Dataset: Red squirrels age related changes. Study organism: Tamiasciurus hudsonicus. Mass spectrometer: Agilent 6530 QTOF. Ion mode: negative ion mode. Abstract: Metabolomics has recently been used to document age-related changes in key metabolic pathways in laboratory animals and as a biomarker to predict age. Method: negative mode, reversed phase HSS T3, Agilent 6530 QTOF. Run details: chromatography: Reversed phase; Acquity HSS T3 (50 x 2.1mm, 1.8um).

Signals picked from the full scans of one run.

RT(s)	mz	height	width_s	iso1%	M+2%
1366	551.401	5.5e3	3	36	-
1366	700.398	5.3e3	4	52	30
1366	658.392	4.9e3	4	-	-
1366	494.391	4.6e3	4	-	-
1366	661.402	4.2e3	4	-	-
1366	455.320	4.2e3	5	27	-
1366	555.414	4.0e3	6	-	-
1366	877.655	3.9e3	3	-	-
1366	396.141	3.9e3	3	-	-
1366	541.394	3.1e3	2	-	-
1366	662.396	2.9e3	4	-	-
1366	411.315	2.9e3	3	-	-
1366	473.328	2.7e3	4	-	-
1366	408.163	2.7e3	5	-	-
1366	449.328	2.5e3	5	-	-
1366	195.853	2.3e3	2	-	-
1366	499.333	2.3e3	7	-	-
1366	118.926	2.3e3	4	-	-
1366	718.440	2.2e3	5	-	-
1366	110.976	2.1e3	4	-	-
1366	460.303	2.0e3	4	-	-
1366	603.425	2.0e3	7	-	-
1366	567.429	1.9e3	3	-	-
1366	413.329	1.9e3	5	-	-
1366	407.107	1.8e3	4	-	-
1366	550.407	1.8e3	5	-	-
1366	549.385	1.8e3	4	-	-
1366	195.812	1.7e3	2	-	-
1366	680.393	1.7e3	2	-	-
1366	503.350	1.6e3	4	-	-
1366	275.169	1.6e3	5	-	-
1366	577.403	1.5e3	8	-	-
1366	415.208	9.6e3	4	23	-
1366	456.139	3.8e3	3	44	-
1366	405.176	3.6e3	3	-	-
1366	951.661	3.1e3	3	63	-
1366	663.403	2.8e3	5	-	-
1366	409.328	2.7e3	4	-	-
1366	640.411	2.7e3	3	-	-
1366	492.115	2.4e3	4	-	-
1366	444.152	2.4e3	5	-	-
1366	641.414	2.2e3	3	-	-
1366	414.130	2.2e3	4	-	-
1366	494.108	2.1e3	4	-	-
1366	738.373	2.0e3	3	-	-
1366	750.394	2.0e3	4	-	-
1366	585.415	1.9e3	5	-	-
1366	732.434	1.7e3	4	-	-
1366	676.395	1.6e3	3	-	-
1366	575.395	1.5e3	5	-	-
1367	694.430	4.0e3	4	62	37
1367	409.186	3.0e3	5	-	-
1367	132.940	3.0e3	18	-	-
1367	708.436	2.5e3	5	-	-
1367	698.620	2.4e3	6	50	-
1367	471.325	2.3e3	2	-	-
1367	614.479	2.2e3	2	-	-
1367	483.197	1.7e3	4	-	-
1367	681.423	1.7e3	4	-	-
1367	399.327	6.5e3	3	33	-
1367	707.407	1.5e3	5	-	-
1368	569.450	2.7e3	2	-	-
1368	427.165	2.4e3	4	-	-
1368	367.159	2.2e3	2	-	-
1368	573.389	1.7e3	3	-	-
1368	431.192	2.8e3	8	-	-
1368	636.345	1.9e3	4	-	-
1368	248.964	1.5e3	6	-	-
1369	450.167	4.1e3	6	45	-
1369	552.369	8.3e3	3	-	-
1369	553.398	4.4e3	3	-	-
1369	522.273	1.6e3	3	-	-
1369	497.401	1.6e3	2	-	-
1370	448.148	3.2e3	3	-	-
1370	429.174	3.1e3	4	-	-
1370	661.520	2.2e3	2	57	-
1370	639.358	8.2e3	3	-	-
1370	582.379	3.9e3	3	-	-
1370	398.234	2.0e3	3	-	-
1371	513.413	8.2e3	2	37	-
1371	136.891	3.4e3	45	-	-
1371	635.356	1.9e3	7	-	-
1371	565.262	1.8e3	5	-	-
1371	174.956	1.6e3	5	-	-
1371	134.894	9.0e3	33	-	-
1371	545.259	5.4e3	3	51	-
1371	620.346	4.2e3	6	-	-
1371	564.239	3.9e3	3	-	-
1371	656.320	2.7e3	3	66	-
1371	658.329	2.5e3	6	-	-
1371	529.273	2.3e3	6	-	-
1371	587.262	2.0e3	2	-	-
1371	548.281	1.6e3	7	-	-
1371	664.294	1.6e3	4	-	-
1372	369.332	4.3e3	3	-	-
1372	528.258	4.2e3	6	-	-
1372	632.341	4.0e3	6	-	-
1372	622.355	3.5e3	9	-	-
1372	405.311	2.6e3	2	-	-
1372	626.311	2.2e3	6	-	-
1372	473.255	1.8e3	2	-	-
1372	588.267	1.5e3	3	-	-
1372	553.413	7.4e3	4	-	-
1372	477.358	6.1e3	4	32	-
1372	461.332	6.0e3	2	-	-
1372	683.460	4.0e3	3	71	-
1372	501.338	3.7e3	4	31	-
1372	457.315	3.5e3	6	-	-
1372	851.601	3.3e3	4	49	-
1372	476.356	2.8e3	3	-	-
1372	634.353	2.8e3	8	-	-
1372	850.595	2.3e3	4	-	-
1372	530.279	1.9e3	5	-	-
1372	574.288	1.9e3	2	-	-
1372	623.452	1.9e3	11	-	-
1372	577.428	1.8e3	3	-	-
1372	488.158	1.8e3	2	-	-
1372	579.424	1.7e3	6	-	-
1372	102.935	1.6e3	14	-	-
1372	453.176	1.5e3	7	-	-
1373	563.429	1.0e4	4	36	-
1373	416.078	9.0e3	3	28	97
1373	583.465	8.9e3	3	37	-
1373	554.389	8.8e3	3	-	-
1373	409.332	8.6e3	4	27	-
1373	373.236	8.6e3	3	-	-
1373	412.125	8.2e3	3	28	69
1373	479.371	8.1e3	4	40	-
1373	397.330	7.5e3	4	25	-
1373	418.156	7.3e3	4	35	38
1373	497.387	7.3e3	4	35	51
1373	391.208	7.0e3	4	-	-
1373	437.330	6.8e3	4	35	-
1373	637.518	6.0e3	2	-	-
1373	215.032	5.9e3	4	-	-
1373	442.167	5.8e3	4	36	-
1373	610.393	5.6e3	3	-	-
1373	191.860	5.4e3	4	-	-
1373	193.857	5.1e3	4	-	-
1373	531.372	4.8e3	4	-	-
1373	507.369	4.8e3	4	-	-
1373	605.445	4.7e3	5	-	-
1373	652.402	4.5e3	4	-	-
1373	379.272	4.1e3	6	-	-
1373	811.674	4.0e3	3	56	-
1373	277.147	4.0e3	4	-	-
1373	608.459	3.8e3	5	-	-
1373	764.604	3.8e3	3	-	-
1373	424.148	3.7e3	4	-	-
1373	863.570	3.5e3	4	-	-
1373	384.162	3.5e3	4	-	-
1373	363.209	3.4e3	3	-	-
1373	581.438	3.4e3	4	-	-
1373	652.535	3.2e3	3	-	-
1373	848.652	3.2e3	3	-	-
1373	118.925	3.1e3	4	-	-
1373	805.654	3.1e3	3	-	-
1373	572.283	3.0e3	7	-	-
1373	420.069	3.0e3	3	-	-
1373	179.055	2.9e3	3	-	-
1373	629.412	2.7e3	5	-	-
1373	546.411	2.6e3	4	-	-
1373	390.128	2.4e3	4	-	-
1373	281.246	2.3e3	3	-	-
1373	524.425	2.0e3	3	-	-
1373	383.105	2.0e3	4	-	-
1373	955.709	2.0e3	2	-	-
1373	371.238	1.9e3	4	-	-
1373	915.661	1.9e3	6	-	-
1373	635.477	1.9e3	7	-	-
1373	217.031	1.9e3	3	-	-
1373	207.923	1.7e3	3	-	-
1373	806.641	1.7e3	2	-	-
1373	759.519	1.6e3	4	-	-
1373	829.560	1.5e3	2	-	-
1373	478.201	1.5e3	3	-	-
1373	835.555	1.5e3	3	-	-
1373	397.233	6.6e3	3	-	-
1373	432.138	5.0e3	4	34	49
1373	823.628	4.1e3	3	47	61
1373	549.427	4.1e3	3	-	-
1373	372.142	3.6e3	4	-	-
1373	242.176	3.1e3	2	-	-
1373	385.184	2.9e3	5	-	-
1373	278.151	2.4e3	4	-	-
1373	326.191	2.2e3	4	-	-
1373	745.534	2.1e3	4	-	-
1373	405.173	2.1e3	4	-	-
1373	195.853	2.0e3	3	-	-
1373	712.422	1.8e3	4	-	-
1373	913.649	1.7e3	5	83	-
1373	508.365	1.7e3	6	-	-
1373	371.153	1.7e3	3	-	-
1374	400.157	4.9e3	4	36	-
1374	387.206	2.6e3	3	-	-
1374	155.865	2.6e3	12	-	-
1374	957.689	2.4e3	4	-	-
1374	726.391	2.4e3	4	-	-
1374	502.179	2.4e3	4	-	-
1374	935.675	2.3e3	3	-	-
1374	879.651	2.0e3	3	-	-
1374	779.542	2.0e3	4	-	-
1374	527.334	1.6e3	4	-	-
1374	891.621	1.6e3	3	-	-
1374	567.298	5.2e3	3	-	-
1374	586.269	5.0e3	5	54	53
1374	550.298	4.7e3	5	-	-
1374	525.331	3.0e3	3	-	-
1374	557.357	2.9e3	3	-	-
1374	608.308	2.6e3	3	-	-
1374	547.297	2.2e3	3	-	-
1375	609.305	1.8e3	3	-	-
1375	464.181	2.4e3	10	-	-
1375	403.164	2.0e3	5	-	-
1375	174.956	1.5e3	2	-	-
1376	674.388	3.8e3	2	66	-
1376	693.400	3.2e3	3	-	-
1376	686.388	2.2e3	2	-	-
1376	580.402	1.7e3	2	-	-
1376	574.296	2.4e3	3	-	-
1376	548.292	1.5e3	4	-	-
1377	407.348	5.0e3	5	-	-
1377	443.322	3.7e3	4	45	-
1377	707.462	2.9e3	5	-	-
1377	460.342	1.8e3	4	-	-
1377	555.382	1.7e3	4	-	-
1377	753.410	1.6e3	5	-	-
1377	355.266	8.5e3	3	-	-
1377	533.386	8.5e3	5	42	-
1377	215.032	7.0e3	4	-	-
1377	413.361	6.2e3	3	30	-
1377	470.340	5.2e3	5	-	-
1377	611.470	4.8e3	3	-	-
1377	426.172	4.8e3	5	45	-
1377	439.345	3.9e3	3	-	-
1377	455.332	3.7e3	4	-	-
1377	457.331	3.6e3	3	-	-
1377	453.357	2.8e3	3	-	-
1377	431.332	2.7e3	4	-	-
1377	484.353	2.5e3	2	-	-
1377	601.437	2.4e3	2	-	-
1377	416.142	2.4e3	5	-	-
1377	888.582	2.2e3	3	-	-
1377	581.434	2.2e3	3	-	-
1377	969.670	2.2e3	4	73	-
1377	536.402	2.1e3	4	-	-
1377	917.678	2.1e3	5	66	102
1377	899.666	2.0e3	3	-	-
1377	929.655	1.9e3	4	-	-
1377	785.527	1.8e3	5	-	-
1377	835.542	1.8e3	6	-	-
1377	401.333	1.7e3	4	-	-
1377	667.506	1.7e3	5	-	-
1377	633.470	1.6e3	5	-	-
1377	391.462	1.5e3	5	-	-
1378	417.224	1.1e4	5	24	-
1378	438.140	1.0e4	3	34	66
1378	889.723	1.0e4	3	61	-
1378	901.680	9.4e3	3	58	63
1378	523.433	9.4e3	4	37	28
1378	444.172	8.2e3	5	42	38
1378	547.434	8.1e3	12	36	-
1378	511.397	7.7e3	4	35	-
1378	543.405	7.3e3	4	37	-
1378	468.181	7.2e3	4	33	-
1378	662.422	6.9e3	4	-	-
1378	926.702	6.5e3	3	84	-
1378	704.432	6.5e3	4	67	29
1378	321.222	6.4e3	4	-	-
1378	883.706	5.2e3	3	62	-
1378	639.552	4.7e3	3	-	-
1378	957.710	4.1e3	5	67	45
1378	379.173	4.0e3	4	-	-
1378	407.193	3.9e3	5	-	-
1378	643.446	3.8e3	4	-	-
1378	410.179	3.7e3	5	-	-
1378	807.513	3.6e3	4	63	-
1378	617.465	3.5e3	6	-	-
1378	721.461	3.4e3	4	-	-
1378	179.056	3.4e3	3	-	-
1378	583.448	3.3e3	3	-	-
1378	644.439	3.3e3	3	-	-
1378	407.123	3.0e3	4	-	-
1378	597.460	2.9e3	3	-	-
1378	409.120	2.9e3	5	-	-
1378	645.445	2.6e3	3	-	-
1378	764.523	2.5e3	3	-	-
1378	773.560	2.5e3	3	66	64
1378	684.428	2.4e3	4	-	-
1378	940.691	2.4e3	4	88	-
1378	464.342	2.3e3	4	-	-
1378	217.030	2.3e3	4	-	-
1378	579.446	2.2e3	3	-	-
1378	577.445	2.1e3	3	-	-
1378	603.443	1.9e3	4	-	-
1378	488.343	1.9e3	3	-	-
1378	931.662	1.8e3	4	-	-
1378	380.173	1.8e3	4	-	-
1378	114.933	1.7e3	3	-	-
1378	766.532	1.7e3	2	-	-
1378	656.399	1.7e3	6	-	-
1378	599.171	1.6e3	3	-	-
1378	994.701	1.5e3	2	-	-
1378	442.094	1.1e4	4	-	-
1378	444.088	9.6e3	4	25	35
1378	461.347	8.2e3	4	32	-
1378	458.154	5.5e3	4	38	51
1378	191.860	5.1e3	4	-	-
1378	398.157	4.2e3	5	-	-
1378	951.694	3.5e3	4	62	-
1378	667.425	2.2e3	3	-	-
1378	527.348	2.1e3	3	-	-
1378	110.976	2.1e3	5	-	-
1378	778.512	2.0e3	4	-	-
1378	195.853	1.9e3	2	-	-
1378	748.451	1.7e3	4	-	-
1378	293.182	1.6e3	6	-	-
1378	619.319	1.6e3	4	-	-
1378	115.921	1.5e3	33	-	-
1378	699.459	1.5e3	4	-	-
1379	485.337	4.6e3	7	35	-
1379	752.409	2.6e3	5	-	-
1379	297.243	2.6e3	3	-	-
1379	502.175	2.5e3	4	-	-
1379	529.357	2.5e3	7	-	-
1379	710.461	2.3e3	4	-	-
1379	711.457	1.9e3	4	-	-
1379	411.122	1.7e3	6	-	-
1379	635.494	4.6e3	3	-	-
1379	370.242	2.0e3	4	-	-
1379	435.182	1.6e3	5	-	-
1379	485.215	1.5e3	7	-	-
1380	450.163	4.6e3	3	-	-
1380	399.250	3.9e3	3	-	-
1380	530.273	3.8e3	7	-	-
1380	696.438	3.2e3	2	-	-
1380	574.299	2.8e3	6	-	-
1380	674.393	2.4e3	3	-	-
1380	389.224	2.3e3	2	-	-
1380	740.471	2.1e3	3	72	-
1380	703.486	1.7e3	3	-	-
1380	419.146	1.5e3	4	-	-
1380	666.420	1.5e3	3	-	-
1380	588.279	1.5e3	6	-	-
1380	431.187	3.5e3	4	-	-
1380	556.286	1.6e3	6	-	-
1381	570.479	3.5e3	4	-	-
1381	667.406	2.2e3	4	-	-
1381	497.366	1.9e3	5	-	-
1381	464.181	1.8e3	4	-	-
1381	487.325	5.0e3	4	33	-
1381	451.355	4.1e3	2	-	-
1381	429.180	2.9e3	5	-	-
1381	620.340	1.7e3	4	-	-
1381	593.314	1.6e3	3	-	-
1382	597.457	4.5e3	2	43	-
1382	606.435	1.5e3	3	-	-
1382	283.262	2.5e3	3	-	-
1382	393.292	2.2e3	4	-	-
1382	174.955	2.1e3	7	-	-
1383	337.236	2.0e3	4	-	-
1383	388.148	1.7e3	3	-	-
1384	421.362	4.5e3	6	-	-
1384	426.164	2.4e3	4	-	-
1384	525.291	2.0e3	3	-	-
1384	552.314	1.9e3	3	-	-
1384	462.358	1.9e3	2	-	-
1384	591.300	1.6e3	4	-	-
1384	712.379	3.3e3	9	-	-
1384	673.413	3.2e3	5	-	-
1384	343.240	2.7e3	3	-	-
1384	375.252	2.6e3	3	29	-
1384	651.432	2.5e3	4	41	-
1384	463.353	1.8e3	5	-	-
1384	747.417	1.6e3	4	60	-
1384	480.219	1.5e3	3	-	-
1386	619.317	3.0e3	6	-	-
1386	600.313	1.6e3	12	-	-
1387	676.405	9.7e3	8	-	-
1387	128.949	3.2e3	11	-	-
1387	674.408	2.8e3	8	-	-
1387	866.556	2.5e3	8	59	-
1387	620.333	2.4e3	8	-	-
1387	713.388	2.0e3	7	-	-
1387	357.280	9.2e3	3	31	-
1387	131.944	8.4e3	11	-	-
1387	683.445	7.6e3	7	-	-
1387	603.456	7.5e3	3	52	-
1387	555.384	7.1e3	3	38	-
1387	905.655	6.4e3	4	59	-
1387	621.483	5.6e3	3	50	97
1387	529.369	5.3e3	4	-	-
1387	393.263	5.1e3	2	-	-
1387	481.348	5.1e3	3	-	-
1387	457.342	4.0e3	3	34	-
1387	699.416	2.8e3	5	-	-
1387	733.482	2.3e3	4	-	-
1387	766.535	1.8e3	4	-	-
1387	717.494	1.5e3	3	-	-
1388	581.474	1.1e4	3	42	-
